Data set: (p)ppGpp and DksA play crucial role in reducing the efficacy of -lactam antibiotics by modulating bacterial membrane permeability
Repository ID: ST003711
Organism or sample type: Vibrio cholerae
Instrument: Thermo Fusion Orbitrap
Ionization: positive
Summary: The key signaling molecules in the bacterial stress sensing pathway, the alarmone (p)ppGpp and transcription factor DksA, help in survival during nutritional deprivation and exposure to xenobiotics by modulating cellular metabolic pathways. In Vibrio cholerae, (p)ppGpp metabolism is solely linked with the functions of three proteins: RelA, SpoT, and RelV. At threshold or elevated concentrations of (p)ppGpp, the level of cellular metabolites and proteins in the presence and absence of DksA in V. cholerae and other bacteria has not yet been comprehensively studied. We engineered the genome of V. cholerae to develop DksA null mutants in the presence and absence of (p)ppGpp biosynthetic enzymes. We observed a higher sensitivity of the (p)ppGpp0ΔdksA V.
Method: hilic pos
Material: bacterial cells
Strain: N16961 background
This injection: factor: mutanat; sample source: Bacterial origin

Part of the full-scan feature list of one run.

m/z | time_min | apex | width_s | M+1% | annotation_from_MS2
414.2154 | 1.11 | 5.3e6 | 9 | 18 |
789.4671 | 1.11 | 2.6e6 | 7 | 48 |
434.3125 | 1.11 | 2.2e6 | 9 | 23 | C23H40N5O3+
867.3713 | 1.11 | 1.6e6 | 5 | - |
846.4420 | 1.11 | 1.4e6 | 5 | - |
421.3172 | 1.11 | 8.5e5 | 9 | 26 |
828.4194 | 1.11 | 4.1e5 | 5 | - |
281.1384 | 1.11 | 3.4e5 | 7 | - | C15H21O5+
119.0856 | 1.11 | 3.1e5 | 9 | - |
496.4208 | 1.11 | 2.7e5 | 7 | 29 |
437.1937 | 1.11 | 2.4e5 | 5 | - |
584.4731 | 1.11 | 2.4e5 | 7 | - |
540.4469 | 1.11 | 2.4e5 | 7 | 43 |
398.2414 | 1.11 | 2.3e5 | 9 | 23 |
628.4994 | 1.11 | 2.0e5 | 5 | - |
809.5645 | 1.11 | 1.9e5 | 7 | - |
518.3112 | 1.11 | 1.9e5 | 7 | - |
517.2795 | 1.11 | 1.7e5 | 5 | - |
397.2005 | 1.11 | 1.7e5 | 5 | - |
672.5256 | 1.11 | 1.7e5 | 5 | - |
512.4157 | 1.11 | 1.6e5 | 11 | - |
295.1176 | 1.11 | 1.6e5 | 5 | - |
468.3897 | 1.11 | 1.6e5 | 9 | - |
424.3636 | 1.11 | 1.5e5 | 7 | - |
556.4417 | 1.11 | 1.4e5 | 7 | - |
716.5514 | 1.11 | 1.3e5 | 7 | - |
393.1868 | 1.11 | 1.1e5 | 7 | - |
499.2688 | 1.11 | 9.8e4 | 7 | - |
353.1963 | 1.11 | 9.8e4 | 7 | - |
501.2846 | 1.11 | 9.6e4 | 7 | - |
393.1949 | 1.11 | 9.2e4 | 7 | - |
664.4911 | 1.11 | 9.1e4 | 9 | - |
441.7884 | 1.11 | 8.9e4 | 7 | - |
380.3366 | 1.11 | 8.2e4 | 5 | - |
796.5690 | 1.11 | 8.0e4 | 7 | - |
291.1938 | 1.11 | 7.2e4 | 7 | - |
555.2355 | 1.11 | 7.0e4 | 9 | - |
445.6360 | 1.11 | 6.2e4 | 7 | 112 |
531.2574 | 1.11 | 6.1e4 | 5 | - |
336.3105 | 1.11 | 5.8e4 | 9 | - |
473.2647 | 1.14 | 5.3e6 | 7 | 28 |
460.2693 | 1.14 | 1.4e6 | 7 | 28 | C26H38NO6+
449.3487 | 1.14 | 3.5e5 | 9 | 24 |
615.4550 | 1.14 | 2.0e5 | 7 | 60 |
599.3900 | 1.14 | 1.7e5 | 7 | 31 |
593.4420 | 1.14 | 1.6e5 | 7 | 66 |
571.4290 | 1.14 | 1.6e5 | 5 | 60 |
600.4679 | 1.14 | 1.4e5 | 7 | - |
526.4100 | 1.14 | 1.3e5 | 7 | - |
272.2584 | 1.14 | 1.3e5 | 9 | - |
472.3633 | 1.14 | 7.9e4 | 7 | - |
667.9502 | 1.14 | 7.4e4 | 9 | 67 |
732.5463 | 1.14 | 7.2e4 | 5 | - |
535.4004 | 1.14 | 7.1e4 | 7 | - |
534.3061 | 1.14 | 6.6e4 | 5 | - |
448.2329 | 1.16 | 4.1e5 | 7 | - | C24H34NO7+
279.0933 | 1.16 | 3.2e5 | 7 | - |
526.3611 | 1.16 | 2.3e5 | 7 | 65 |
543.4002 | 1.16 | 2.2e5 | 7 | 32 | C29H55N2O7+
637.4681 | 1.16 | 1.7e5 | 7 | 57 |
659.4812 | 1.16 | 1.6e5 | 7 | 84 |
681.4944 | 1.16 | 1.3e5 | 5 | 79 |
703.5072 | 1.16 | 1.3e5 | 7 | 77 |
581.3561 | 1.16 | 1.2e5 | 7 | - |
645.4656 | 1.16 | 8.4e4 | 7 | 89 |
557.4132 | 1.16 | 7.1e4 | 7 | - |
316.2847 | 1.16 | 6.9e4 | 7 | - |
623.9541 | 1.16 | 6.5e4 | 7 | - |
483.2718 | 1.19 | 9.6e5 | 9 | 22 | C22H43O9P [M+H]+
311.2581 | 1.19 | 7.9e5 | 7 | - |
465.2612 | 1.19 | 5.4e5 | 9 | 25 |
521.2276 | 1.19 | 3.1e5 | 5 | - | C22H43KO9P+
469.1624 | 1.19 | 2.2e5 | 9 | - |
500.2981 | 1.19 | 2.1e5 | 5 | - |
511.3029 | 1.19 | 1.6e5 | 7 | - |
447.2506 | 1.19 | 1.6e5 | 5 | 28 |
725.5204 | 1.19 | 1.2e5 | 7 | 80 |
747.5335 | 1.19 | 1.1e5 | 7 | 74 |
447.2013 | 1.19 | 1.0e5 | 9 | - |
667.4788 | 1.19 | 9.3e4 | 7 | 80 |
493.2924 | 1.19 | 9.2e4 | 7 | - |
733.5180 | 1.19 | 7.6e4 | 7 | 77 |
548.3933 | 1.19 | 7.5e4 | 5 | 79 |
533.7179 | 1.19 | 7.1e4 | 5 | 65 |
770.0485 | 1.19 | 6.6e4 | 5 | - |
791.5595 | 1.19 | 6.5e4 | 5 | - |
563.0686 | 1.19 | 6.5e4 | 7 | 87 |
429.1907 | 1.19 | 6.4e4 | 9 | - |
755.5312 | 1.19 | 6.1e4 | 7 | - |
284.2069 | 1.22 | 2.1e6 | 5 | 13 |
384.7723 | 1.22 | 9.7e5 | 7 | 48 |
305.1362 | 1.22 | 3.9e5 | 5 | - |
467.2768 | 1.22 | 2.2e5 | 7 | - |
501.3534 | 1.22 | 1.6e5 | 5 | - |
790.5228 | 1.22 | 8.9e4 | 7 | - |
285.2424 | 1.22 | 8.6e4 | 7 | - |
345.1311 | 1.22 | 8.4e4 | 5 | - |
316.2120 | 1.25 | 1.0e6 | 7 | 16 | C16H30NO5+
406.7853 | 1.25 | 9.7e4 | 9 | 42 |
112.8958 | 1.25 | 8.6e4 | 16 | - |
